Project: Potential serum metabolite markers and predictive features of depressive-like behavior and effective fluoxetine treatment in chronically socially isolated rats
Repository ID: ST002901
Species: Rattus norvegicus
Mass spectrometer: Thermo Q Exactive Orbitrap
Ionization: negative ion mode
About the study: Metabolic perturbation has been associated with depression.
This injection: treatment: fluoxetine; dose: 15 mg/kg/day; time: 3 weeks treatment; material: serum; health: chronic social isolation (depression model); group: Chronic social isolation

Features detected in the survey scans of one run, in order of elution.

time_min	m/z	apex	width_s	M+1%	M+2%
5.88	114.0209	2.2e4	37	-	-
5.88	424.1423	2.1e4	17	-	-
5.88	367.0515	2.0e4	36	-	-
5.88	188.0935	1.5e4	13	-	-
5.88	364.0167	1.4e4	20	-	-
5.88	511.2544	1.4e4	20	-	-
5.88	204.0704	1.3e4	23	-	-
5.88	113.9901	1.1e4	46	-	-
5.88	139.0160	1.0e4	23	-	-
5.94	92.0351	3.1e5	79	-	-
5.94	187.0426	3.0e5	56	9	-
5.94	203.0375	2.9e5	56	9	-
5.94	145.0782	2.2e5	13	-	-
5.94	178.8812	1.5e5	30	-	-
5.94	142.0519	1.3e5	26	-	-
5.94	83.0254	1.1e5	168	-	-
5.94	197.8085	8.3e4	30	-	-
5.94	202.0411	7.4e4	53	-	-
5.94	186.0462	7.3e4	56	-	-
5.94	195.8114	6.7e4	37	-	-
5.94	219.0321	5.9e4	53	-	-
5.94	93.0100	5.2e4	27	-	-
5.94	138.0319	4.0e4	27	-	-
5.94	688.3009	2.9e4	13	-	-
5.94	185.0574	2.7e4	26	-	-
5.94	839.3998	2.4e4	13	-	-
5.94	108.0466	2.3e4	26	-	-
5.94	110.0009	1.9e4	50	-	-
5.94	118.0172	1.8e4	83	-	-
5.94	146.0370	1.4e4	13	-	-
5.94	472.0784	1.3e4	33	-	-
5.94	315.9525	1.2e4	23	-	-
5.94	173.9632	1.2e4	30	-	-
5.94	359.1347	1.1e4	40	-	-
5.99	805.4167	6.8e4	17	-	-
5.99	204.0517	6.5e4	20	-	-
5.99	137.0367	4.9e4	17	-	-
5.99	269.9473	3.0e4	112	-	-
5.99	216.0565	1.4e4	63	-	-
5.99	362.0727	1.3e4	23	-	-
5.99	515.1673	1.2e4	13	-	-
6.05	473.1450	4.9e5	13	27	-
6.05	144.0465	3.5e5	17	-	-
6.05	188.0360	3.1e5	17	-	-
6.05	280.0784	1.3e5	17	11	-
6.05	393.1150	5.0e4	17	-	-
6.05	99.9267	3.7e4	106	-	-
6.05	544.2147	3.3e4	13	-	-
6.05	173.0938	3.2e4	13	-	-
6.05	190.0728	2.9e4	23	-	-
6.05	253.0597	2.2e4	13	-	-
6.05	389.1606	1.7e4	26	-	-
6.05	263.0772	1.4e4	40	-	-
6.05	218.0809	1.4e4	13	-	-
6.11	355.1356	5.9e5	20	13	3
6.11	585.2874	4.1e5	17	26	6
6.11	172.0988	4.1e5	23	11	-
6.11	234.0080	3.2e5	13	-	-
6.11	468.1718	2.8e5	23	23	-
6.11	248.1503	2.3e5	20	10	-
6.11	510.2300	1.9e5	17	18	-
6.11	299.1571	1.9e5	36	-	-
6.11	328.1167	1.8e5	23	16	38
6.11	398.1665	1.2e5	17	17	-
6.11	280.0859	9.3e4	13	-	-
6.11	191.0204	8.4e4	73	-	-
6.11	152.1091	8.2e4	17	-	-
6.11	393.0365	7.2e4	17	-	-
6.11	115.0777	6.4e4	23	-	-
6.11	390.1576	5.5e4	23	-	-
6.11	592.3043	4.9e4	17	-	-
6.11	481.1825	4.5e4	13	-	-
6.11	406.1526	4.2e4	17	-	-
6.11	199.0731	3.4e4	17	-	-
6.11	140.1092	3.3e4	27	-	-
6.11	392.0651	2.8e4	20	-	-
6.11	360.1277	2.8e4	20	-	-
6.11	179.1157	2.6e4	26	-	-
6.11	475.1887	2.5e4	40	-	-
6.11	416.1230	2.4e4	23	-	-
6.11	110.0987	2.4e4	17	-	-
6.11	233.0475	2.3e4	50	-	-
6.11	456.0413	2.2e4	23	-	-
6.11	89.0388	2.2e4	99	-	-
6.11	186.0418	2.2e4	36	-	-
6.11	479.1880	2.0e4	17	-	-
6.11	134.0987	1.9e4	23	-	-
6.11	382.1717	1.9e4	20	-	-
6.11	490.1543	1.4e4	23	-	-
6.11	254.1644	1.4e4	33	-	-
6.11	236.0603	1.3e4	17	-	-
6.11	195.0339	1.1e4	33	-	-
6.11	118.0605	8.3e3	23	-	-
6.16	246.9918	2.1e5	17	-	-
6.16	447.1340	1.0e5	17	-	-
6.16	301.0563	9.8e4	20	32	-
6.16	375.1124	5.9e4	20	-	-
6.16	377.1176	3.8e4	26	-	-
6.16	607.2689	3.2e4	13	-	-
6.16	309.0444	2.1e4	13	-	-
